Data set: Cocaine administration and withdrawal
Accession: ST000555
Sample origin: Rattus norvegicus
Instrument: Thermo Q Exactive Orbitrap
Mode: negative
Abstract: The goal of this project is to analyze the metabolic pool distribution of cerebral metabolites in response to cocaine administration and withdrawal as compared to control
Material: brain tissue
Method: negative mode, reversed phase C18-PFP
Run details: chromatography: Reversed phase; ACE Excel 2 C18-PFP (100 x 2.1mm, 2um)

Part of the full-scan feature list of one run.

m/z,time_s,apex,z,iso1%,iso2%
912.3,339,3.1e4,-,-,-
275.2,339,2.8e4,-,-,-
219.2,339,2.7e4,-,-,-
592.7,339,2.0e4,-,-,-
692.7,339,1.7e4,-,-,-
674.9,339,1.5e4,-,-,-
257.3,339,1.3e4,-,-,-
415.0,339,1.2e4,-,-,-
716.7,339,1.2e4,-,-,-
799.4,339,1.1e4,-,-,-
988.0,339,9.7e3,-,-,-
474.4,339,9.6e3,-,-,-
289.3,339,8.8e3,-,-,-
805.6,339,8.6e3,-,-,-
942.4,339,8.5e3,-,-,-
965.3,339,8.3e3,-,-,-
215.2,339,6.6e3,-,-,-
372.4,339,6.4e3,-,-,-
391.6,339,1.5e4,-,-,-
555.1,339,1.3e4,-,-,-
953.6,339,1.2e4,-,-,-
380.6,339,1.2e4,1,40,-
929.7,339,1.2e4,-,-,-
683.9,339,1.1e4,-,-,-
416.4,339,9.3e3,-,-,-
961.0,339,8.7e3,-,-,-
935.2,339,7.6e3,-,-,-
706.9,339,7.3e3,-,-,-
340.6,339,7.3e3,-,-,-
539.4,339,6.8e3,-,-,-
441.4,339,6.7e3,-,-,-
753.6,339,6.1e3,-,-,-
823.4,340,1.9e4,-,-,-
295.3,340,1.8e4,-,-,-
784.7,340,1.5e4,1,58,-
642.5,340,1.4e4,-,-,-
405.5,340,1.2e4,-,-,-
933.6,340,1.1e4,-,-,-
538.3,340,1.0e4,-,-,-
677.4,340,9.4e3,-,-,-
469.4,340,7.8e3,-,-,-
672.4,340,1.5e4,-,-,-
680.0,340,1.3e4,-,-,-
906.5,340,1.1e4,-,-,-
699.7,340,8.4e3,-,-,-
597.7,340,6.8e3,-,-,-
394.9,340,6.3e3,-,-,-
951.2,340,6.2e3,-,-,-
916.1,341,3.0e4,-,-,-
851.3,341,2.2e4,1,39,-
979.9,341,1.5e4,-,-,-
674.5,341,1.2e4,-,-,-
610.6,341,1.2e4,-,-,-
724.7,341,1.2e4,-,-,-
145.0,341,9.0e3,-,-,-
905.6,341,8.1e3,-,-,-
983.9,341,7.7e3,-,-,-
729.6,341,7.6e3,-,-,-
970.6,341,7.5e3,-,-,-
382.2,341,7.0e3,-,-,-
946.8,341,6.7e3,-,-,-
986.3,341,5.8e3,-,-,-
337.4,341,1.5e4,-,-,-
758.9,341,1.2e4,-,-,-
950.5,341,1.0e4,-,-,-
379.7,341,9.2e3,-,-,-
709.2,341,8.5e3,-,-,-
777.7,341,6.8e3,-,-,-
936.5,341,6.5e3,-,-,-
429.3,341,5.9e3,-,-,-
928.8,341,1.4e4,-,-,-
355.4,341,1.1e4,-,-,-
602.6,341,1.0e4,-,-,-
682.3,341,1.0e4,-,-,-
827.6,341,9.8e3,-,-,-
576.6,341,9.4e3,-,-,-
954.3,341,8.3e3,-,-,-
609.4,341,7.1e3,-,-,-
385.3,341,5.8e3,-,-,-
903.8,342,1.5e4,-,-,-
670.6,342,1.4e4,-,-,-
731.7,342,1.3e4,-,-,-
867.5,342,1.3e4,-,-,-
675.6,342,1.2e4,-,-,-
183.1,342,1.2e4,-,-,-
946.0,342,8.2e3,-,-,-
978.4,342,7.8e3,-,-,-
769.8,342,6.4e3,-,-,-
803.6,342,5.9e3,-,-,-
505.1,342,5.9e3,-,-,-
752.6,342,5.7e3,-,-,-
336.4,342,3.6e4,-,-,-
773.7,342,1.6e4,-,-,-
762.7,342,1.3e4,-,-,-
971.0,342,1.3e4,-,-,-
667.7,342,1.2e4,-,-,-
397.6,342,9.7e3,-,-,-
562.4,342,8.2e3,-,-,-
974.0,342,7.5e3,-,-,-
656.6,342,6.3e3,-,-,-
922.0,343,1.6e4,-,-,-
356.8,343,1.5e4,-,-,-
300.3,343,1.5e4,-,-,-
921.0,343,9.6e3,-,-,-
909.5,343,9.2e3,-,-,-
879.5,343,8.8e3,1,76,-
941.1,343,7.8e3,-,-,-
968.1,343,7.6e3,-,-,-
945.3,343,6.9e3,-,-,-
151.0,343,5.9e3,-,-,-
662.0,343,2.4e4,-,-,-
913.5,343,2.3e4,-,-,-
727.7,343,2.1e4,-,-,-
583.8,343,1.2e4,-,-,-
305.3,343,9.9e3,-,-,-
377.2,343,8.7e3,-,-,-
251.3,343,7.4e3,-,-,-
713.0,343,6.8e3,1,46,-
685.7,343,6.4e3,-,-,-
358.3,343,6.0e3,-,-,-
287.3,343,5.8e3,-,-,-
937.2,343,5.8e3,-,-,-
392.8,344,3.5e4,-,-,-
561.7,344,2.9e4,1,51,-
695.4,344,2.8e4,1,45,-
790.6,344,1.9e4,1,71,-
622.7,344,1.5e4,-,-,-
881.2,344,1.4e4,-,-,-
840.4,344,1.3e4,1,41,-
951.7,344,1.0e4,-,-,-
640.2,344,9.1e3,-,-,-
837.6,344,8.4e3,-,-,-
390.5,344,8.2e3,-,-,-
711.6,344,7.8e3,-,-,-
925.1,344,7.7e3,-,-,-
335.3,344,7.6e3,-,-,-
535.5,344,5.9e3,-,-,-
704.0,344,5.7e3,-,-,-
588.4,344,5.6e3,-,-,-
878.3,344,2.3e4,-,-,-
917.2,344,1.4e4,-,-,-
965.7,344,8.3e3,1,46,-
678.8,344,8.1e3,-,-,-
816.7,344,7.2e3,-,-,-
753.7,344,6.2e3,-,-,-
437.4,344,6.0e3,-,-,-
674.8,344,1.8e4,-,-,-
355.0,344,1.8e4,-,-,-
842.6,344,1.1e4,-,-,-
990.3,344,7.6e3,-,-,-
349.2,344,7.0e3,-,-,-
705.0,344,6.3e3,-,-,-
496.4,345,2.6e4,-,-,-
882.3,345,2.3e4,-,-,-
918.3,345,2.1e4,-,-,-
633.7,345,2.1e4,-,-,-
868.3,345,1.9e4,-,-,-
867.0,345,1.7e4,-,-,-
952.6,345,1.7e4,-,-,-
956.0,345,1.6e4,-,-,-
980.9,345,1.1e4,-,-,-
946.4,345,7.4e3,-,-,-
308.3,345,6.8e3,-,-,-
973.6,345,6.6e3,-,-,-
909.0,345,6.4e3,-,-,-
853.5,345,5.9e3,-,-,-
683.9,345,5.8e3,-,-,-
624.9,345,5.7e3,-,-,-
924.3,345,1.7e4,-,-,-
806.7,345,1.4e4,-,-,-
934.3,345,1.3e4,-,-,-
373.0,345,9.9e3,-,-,-
399.9,345,8.8e3,-,-,-
694.5,345,8.6e3,-,-,-
813.6,345,8.4e3,-,-,-
963.9,345,7.7e3,-,-,-
483.3,345,7.5e3,-,-,-
961.8,345,7.3e3,-,-,-
527.4,345,7.0e3,-,-,-
420.4,345,6.3e3,-,-,-
233.2,345,5.7e3,-,-,-
580.1,346,2.7e4,1,47,-
315.2,346,2.4e4,1,30,-
942.0,346,1.4e4,-,-,-
971.7,346,1.3e4,-,-,-
419.3,346,1.3e4,-,-,-
700.9,346,1.1e4,-,-,-
686.6,346,9.1e3,-,-,-
927.2,346,9.0e3,-,-,-
395.3,346,8.8e3,-,-,-
705.5,346,6.7e3,-,-,-
697.3,346,5.8e3,-,-,-
417.5,346,3.1e4,-,-,-
374.8,346,2.6e4,-,-,-
892.3,346,1.7e4,-,-,-
894.1,346,1.4e4,-,-,-
375.6,346,1.3e4,-,-,-
953.9,346,1.2e4,-,-,-
829.9,346,1.1e4,-,-,-
564.3,346,1.1e4,1,56,-
579.3,346,8.5e3,-,-,-
492.5,346,8.2e3,-,-,-
748.8,346,7.5e3,-,-,-
443.7,346,6.3e3,-,-,-
381.3,346,6.2e3,-,-,-
895.1,347,3.4e4,-,-,-
807.9,347,3.3e4,-,-,-
932.0,347,2.8e4,-,-,-
375.2,347,1.9e4,-,-,-
897.1,347,1.9e4,-,-,-
796.7,347,1.3e4,-,-,-
905.2,347,1.2e4,-,-,-
171.1,347,1.0e4,-,-,-
491.4,347,7.1e3,-,-,-
239.3,347,6.8e3,-,-,-
720.6,347,6.5e3,-,-,-
957.8,347,3.6e4,1,75,-
638.5,347,1.7e4,-,-,-
690.1,347,1.6e4,-,-,-
930.7,347,1.6e4,-,-,-
966.1,347,1.5e4,-,-,-
941.4,347,1.4e4,-,-,-
682.5,347,1.3e4,-,-,-
501.4,347,1.3e4,1,49,-
852.4,347,1.1e4,-,-,-
604.7,347,1.0e4,-,-,-
987.1,347,8.9e3,1,62,-
323.4,347,7.8e3,-,-,-
968.7,347,7.6e3,1,93,-
487.5,347,5.7e3,-,-,-
771.0,347,1.2e4,-,-,-
421.3,347,1.1e4,-,-,-
881.4,347,1.1e4,-,-,-
732.6,347,1.1e4,-,-,-
976.6,347,9.9e3,-,-,-
983.2,347,9.0e3,-,-,-
730.5,347,8.1e3,-,-,-
668.6,347,7.9e3,-,-,-
912.2,348,3.3e4,-,-,-
882.0,348,2.6e4,-,-,-
718.6,348,2.3e4,-,-,-
893.2,348,1.7e4,-,-,-
731.7,348,1.4e4,-,-,-
837.6,348,1.2e4,-,-,-
945.8,348,1.1e4,-,-,-
611.5,348,1.0e4,-,-,-
678.4,348,8.9e3,-,-,-
294.4,348,6.4e3,-,-,-
393.0,348,2.7e4,-,-,-
806.3,348,2.1e4,-,-,-
979.8,348,1.6e4,-,-,-
774.7,348,1.5e4,-,-,-
869.2,348,1.5e4,-,-,-
906.4,348,1.4e4,1,62,-
866.3,348,1.4e4,-,-,-
854.4,348,1.4e4,-,-,-
944.0,348,1.2e4,1,29,-
961.3,348,1.1e4,-,-,-
842.2,348,1.1e4,-,-,-
939.0,348,9.4e3,-,-,-
372.5,348,9.3e3,-,-,-
923.2,348,9.0e3,-,-,-
970.9,348,7.5e3,-,-,-
379.4,348,7.1e3,-,-,-
751.6,348,6.8e3,-,-,-
228.6,348,6.1e3,-,-,-
172.3,348,5.8e3,-,-,-
115.0,349,2.2e4,1,16,-
883.4,349,2.0e4,-,-,-
383.1,349,1.8e4,-,-,-
398.5,349,1.6e4,-,-,-
933.9,349,1.5e4,1,62,-
981.7,349,1.1e4,1,87,-
938.4,349,9.2e3,-,-,-
966.5,349,7.4e3,-,-,-
291.3,349,2.3e4,-,-,-
759.0,349,1.7e4,-,-,-
911.2,349,1.6e4,-,-,-
227.3,349,1.3e4,-,-,-
384.1,349,1.2e4,-,-,-
952.2,349,1.2e4,-,-,-
371.0,349,1.1e4,-,-,-
947.0,349,1.0e4,-,-,-
936.6,349,8.6e3,-,-,-
381.3,349,8.3e3,-,-,-
521.6,349,7.6e3,-,-,-
654.7,349,7.2e3,-,-,-
407.5,349,7.1e3,-,-,-
273.3,349,6.8e3,-,-,-
993.5,349,6.8e3,-,-,-
801.9,349,6.7e3,-,-,-
662.1,349,2.6e4,-,-,-
443.4,349,1.9e4,-,-,-
639.3,349,1.7e4,-,-,-
357.2,349,1.5e4,-,-,-
807.3,349,1.5e4,-,-,-
798.4,349,9.2e3,-,-,-
904.8,349,7.4e3,-,-,-
158.2,349,6.6e3,-,-,-
368.6,349,6.4e3,-,-,-
731.1,349,6.0e3,-,-,-
295.4,349,5.9e3,-,-,-
607.8,349,5.8e3,-,-,-
870.2,350,3.4e4,-,-,-
891.3,350,2.9e4,-,-,-
819.6,350,2.6e4,-,-,-
855.3,350,2.1e4,-,-,-
954.9,350,1.7e4,-,-,-
979.4,350,1.7e4,-,-,-
396.3,350,1.6e4,-,-,-
556.2,350,1.3e4,-,-,-
929.5,350,1.3e4,-,-,-
495.6,350,7.5e3,-,-,-
474.5,350,5.8e3,-,-,-
897.0,350,2.0e4,-,-,-
855.9,350,1.8e4,-,-,-
689.1,350,1.7e4,-,-,-
184.1,350,1.5e4,-,-,-
967.6,350,1.1e4,-,-,-
341.3,350,1.0e4,-,-,-
937.4,350,9.1e3,-,-,-
425.4,350,8.5e3,-,-,-
453.4,350,7.7e3,-,-,-
651.5,350,7.6e3,-,-,-
452.4,350,6.9e3,-,-,-
977.4,350,6.7e3,-,-,-
642.7,350,6.5e3,-,-,-
704.4,350,6.2e3,-,-,-
267.3,350,6.1e3,-,-,-
728.6,351,1.6e4,1,66,-
400.1,351,1.3e4,-,-,-
879.2,351,9.9e3,-,-,-
771.4,351,7.5e3,-,-,-
707.6,351,5.8e3,-,-,-
665.5,351,2.7e4,-,-,-
356.5,351,2.0e4,-,-,-
919.2,351,1.4e4,-,-,-
829.6,351,1.2e4,-,-,-
811.6,351,1.2e4,-,-,-
686.7,351,1.1e4,-,-,-
466.7,351,1.1e4,-,-,-
984.9,351,9.0e3,-,-,-
944.5,351,8.7e3,-,-,-
978.8,351,8.5e3,-,-,-
527.5,351,7.6e3,-,-,-
653.3,351,7.2e3,-,-,-
992.4,351,6.2e3,-,-,-
990.7,351,5.7e3,-,-,-
903.3,351,2.7e4,1,64,-
928.5,351,1.7e4,-,-,-
933.3,351,1.5e4,-,-,-
757.6,351,1.2e4,-,-,-
828.5,351,1.1e4,-,-,-
960.9,351,1.0e4,-,-,-
968.2,351,8.8e3,-,-,-
793.8,351,8.4e3,-,-,-
523.6,351,7.1e3,-,-,-
537.6,351,5.6e3,-,-,-
357.0,352,3.3e4,-,-,-
173.0,352,2.0e4,-,-,-
358.1,352,1.3e4,-,-,-
927.7,352,1.1e4,-,-,-
592.9,352,1.0e4,-,-,-
477.6,352,8.0e3,-,-,-
627.6,352,6.3e3,-,-,-
807.9,352,3.1e4,-,-,-
941.9,352,2.0e4,-,-,-
460.5,352,2.0e4,-,-,-
829.3,352,1.8e4,-,-,-
954.4,352,1.5e4,-,-,-
951.6,352,1.4e4,-,-,-
940.9,352,1.2e4,-,-,-
980.2,352,1.2e4,-,-,-
945.8,352,9.8e3,-,-,-
691.8,352,9.3e3,-,-,-
970.5,352,9.2e3,-,-,-
827.8,352,8.4e3,-,-,-
921.2,352,8.1e3,-,-,-
838.6,352,8.1e3,-,-,-
424.5,352,7.7e3,-,-,-
682.9,352,7.6e3,-,-,-
987.9,352,7.3e3,-,-,-
522.7,352,6.4e3,-,-,-
563.7,352,5.8e3,-,-,-
738.6,352,5.6e3,-,-,-
857.2,353,2.6e4,-,-,-
924.0,353,2.3e4,-,-,-
606.4,353,1.6e4,-,-,-
668.7,353,1.1e4,1,69,-
95.0,353,1.1e4,-,-,-
818.0,353,1.0e4,-,-,-
951.0,353,1.0e4,-,-,-
922.1,353,9.7e3,1,56,-
667.9,353,9.4e3,-,-,-
666.6,353,8.0e3,-,-,-
374.8,353,7.0e3,-,-,-
745.2,353,6.0e3,-,-,-
151.1,353,5.9e3,-,-,-
830.6,353,1.8e4,-,-,-
639.5,353,1.6e4,-,-,-
